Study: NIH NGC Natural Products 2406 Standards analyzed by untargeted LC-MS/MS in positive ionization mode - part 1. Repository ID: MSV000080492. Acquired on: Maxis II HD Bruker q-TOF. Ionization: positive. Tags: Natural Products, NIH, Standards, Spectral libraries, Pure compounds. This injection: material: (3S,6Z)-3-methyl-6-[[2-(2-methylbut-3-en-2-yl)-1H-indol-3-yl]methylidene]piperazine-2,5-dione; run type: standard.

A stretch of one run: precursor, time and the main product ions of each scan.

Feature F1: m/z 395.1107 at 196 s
213.053 11
295.059 9
303.101 5
331.093 18
334.077 5
349.105 100
350.109 21
377.100 8
395.105 14

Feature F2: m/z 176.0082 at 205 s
77.986 9
86.002 13
86.094 4
86.993 6
95.008 100
104.014 33
105.010 10
107.003 9
107.992 5
108.993 4
116.004 15
118.994 5
125.011 10
146.006 10

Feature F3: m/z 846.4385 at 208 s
107.086 10
111.045 5
119.086 100
120.088 8
129.056 7
135.081 60
136.084 11
281.142 23
415.214 71
416.217 12
432.236 5

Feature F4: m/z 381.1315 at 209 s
165.019 4
268.076 6
296.070 15
325.073 100
326.077 11

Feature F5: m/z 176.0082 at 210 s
76.999 8
78.993 5
86.003 24
95.009 100
96.004 5
104.015 36
107.004 7
116.007 16
125.011 4
137.000 4

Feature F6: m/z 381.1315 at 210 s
171.083 4
189.167 5
251.077 5
268.073 7
269.090 7
296.067 21
297.081 8
307.067 5
324.832 5
325.073 100
326.068 17

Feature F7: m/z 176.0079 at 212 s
74.977 7
76.999 6
86.006 6
86.994 8
87.996 9
95.008 100
96.000 14
97.001 6
104.015 54
108.008 6
108.996 7
116.008 34
125.011 18
146.007 14

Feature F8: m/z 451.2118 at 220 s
136.054 13
139.077 16
151.075 100
152.077 10
165.056 19
165.091 20
167.080 13
179.108 21
202.096 18
217.122 29
235.135 51
307.061 67
355.192 14
363.123 23

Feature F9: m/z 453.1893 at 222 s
134.047 4
145.033 4
217.121 4
269.138 6
293.305 4
295.063 25
296.063 12
307.060 100
308.071 13
323.068 4
363.125 31
364.131 25
381.126 6
397.131 25

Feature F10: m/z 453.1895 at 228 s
179.043 12
295.064 10
323.100 36
324.094 18
325.077 9
337.103 17
347.090 16
365.102 100
366.110 31
370.195 12
379.120 12
381.108 10
397.129 19
435.166 17

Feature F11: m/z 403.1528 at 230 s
109.100 17
117.068 10
133.064 12
134.069 15
145.100 10
183.089 14
214.038 11
218.119 10
239.024 14
255.103 15
258.188 10
347.090 21
348.090 14
403.158 100

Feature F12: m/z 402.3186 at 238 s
80.048 9
82.066 9
83.066 7
128.075 7
131.066 6
146.081 28
164.093 100
171.116 8
191.051 7
197.058 6
256.110 8
384.292 10
385.154 9
402.315 15

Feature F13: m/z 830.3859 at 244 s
283.060 5
295.060 19
351.123 100
352.126 18
407.186 51
408.189 8

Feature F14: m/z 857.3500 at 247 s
295.061 21
351.121 11
377.102 14
395.113 60
396.117 16
407.185 9
451.176 100
452.180 19

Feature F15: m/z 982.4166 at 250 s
367.116 18
395.111 7
423.181 30
424.184 5
451.176 100
452.179 22

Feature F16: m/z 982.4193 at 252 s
367.118 51
368.120 13
395.115 12
423.180 50
424.184 14
427.140 5
451.176 100
452.180 16
483.205 4

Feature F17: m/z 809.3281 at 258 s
349.046 5
349.107 100
350.111 22
351.117 12
405.168 40
406.173 7
407.185 6

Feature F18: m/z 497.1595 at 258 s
196.020 7
215.035 8
230.058 10
337.105 5
361.072 5
365.103 6
376.087 9
379.081 7
423.085 7
435.149 5
441.098 100
442.103 19
449.160 7
497.165 99

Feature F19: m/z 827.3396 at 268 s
295.060 43
296.064 7
307.060 34
308.062 4
351.123 22
363.123 100
364.127 19
407.186 7
827.348 12

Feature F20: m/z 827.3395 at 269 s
295.061 48
296.062 7
307.060 37
308.061 8
351.123 21
352.126 4
363.123 100
364.127 19
407.186 7
697.210 4
771.288 12
772.292 7
827.350 22

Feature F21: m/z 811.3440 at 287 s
349.108 27
351.123 13
417.171 51
418.174 13
439.047 21
441.062 14
495.109 46
496.114 15
643.167 25
699.228 80
700.238 29
755.291 100
756.294 35
811.352 53

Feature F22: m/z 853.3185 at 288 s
231.066 13
333.078 24
387.120 13
389.140 51
390.140 18
391.119 13
433.128 25
434.128 8
447.148 9
489.188 18
785.262 16
797.266 52
798.269 21
853.327 100

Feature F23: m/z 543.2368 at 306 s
213.053 9
351.078 5
361.071 9
365.103 33
379.082 46
393.100 18
394.108 13
395.106 8
449.166 10
450.171 13
451.176 9
487.175 36
488.187 16
543.236 100

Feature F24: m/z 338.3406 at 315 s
83.084 71
86.094 37
95.085 21
107.084 33
121.100 27
125.093 30
135.120 21
139.111 45
142.126 25
167.142 49
261.260 21
296.285 22
321.098 22
321.316 100

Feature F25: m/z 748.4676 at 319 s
237.112 4
501.317 3
502.319 2
685.468 2
686.462 3
697.430 3
703.481 8
704.493 3
705.484 2
716.453 4
729.462 11
730.463 10
731.484 2
748.477 100

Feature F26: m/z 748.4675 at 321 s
237.112 8
501.328 3
527.346 2
653.449 2
671.340 2
685.473 3
686.483 2
697.434 4
703.489 7
704.490 7
729.455 11
730.478 9
731.462 2
748.475 100

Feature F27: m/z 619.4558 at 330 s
184.109 10
208.116 8
254.093 13
266.088 12
280.295 24
282.312 22
294.152 14
298.306 100
299.318 12
477.417 8
573.443 19
576.447 13
591.464 8
619.454 34

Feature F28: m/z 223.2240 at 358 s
81.071 30
91.052 18
92.056 12
93.070 17
94.076 17
106.073 24
107.086 26
110.107 13
121.102 27
124.117 12
136.119 17
149.133 62
150.135 100
206.199 46

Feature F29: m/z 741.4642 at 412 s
251.053 7
327.086 17
383.151 33
384.151 8
439.212 40
440.217 13
495.279 83
496.280 23
551.343 52
552.342 10
607.409 62
608.410 22
663.473 100
664.477 30

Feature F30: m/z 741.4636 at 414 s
251.055 13
327.085 20
383.148 36
384.150 11
439.212 57
440.214 14
495.276 91
496.279 24
551.338 51
552.343 15
607.404 67
608.411 22
663.469 100
664.474 31

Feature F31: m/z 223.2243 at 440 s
80.056 8
81.070 7
91.054 7
93.049 9
93.071 27
95.047 6
107.084 29
108.088 12
122.100 6
124.116 11
149.133 27
150.134 100
205.190 8
206.205 12

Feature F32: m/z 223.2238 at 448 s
79.054 10
90.059 10
91.056 36
105.029 13
105.045 11
106.075 12
107.086 57
124.122 20
135.121 12
149.136 60
150.139 100
164.156 24
205.201 12
206.204 62

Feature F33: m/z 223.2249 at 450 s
79.058 29
91.057 11
92.058 36
93.071 40
94.073 32
105.041 15
106.079 13
107.085 37
108.074 11
108.089 32
110.107 11
123.118 10
150.139 100
206.198 32

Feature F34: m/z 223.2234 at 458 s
81.066 12
91.045 15
92.055 18
93.065 21
106.051 18
107.082 19
108.084 21
121.097 16
122.101 15
123.115 16
124.103 13
149.129 43
150.131 100
206.192 26

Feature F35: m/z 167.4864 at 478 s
86.990 15
88.013 18
92.993 12
98.978 19
100.002 53
100.992 15
101.998 88
108.016 100
109.005 26
110.003 19
117.024 12
119.016 13
138.020 37
138.990 25
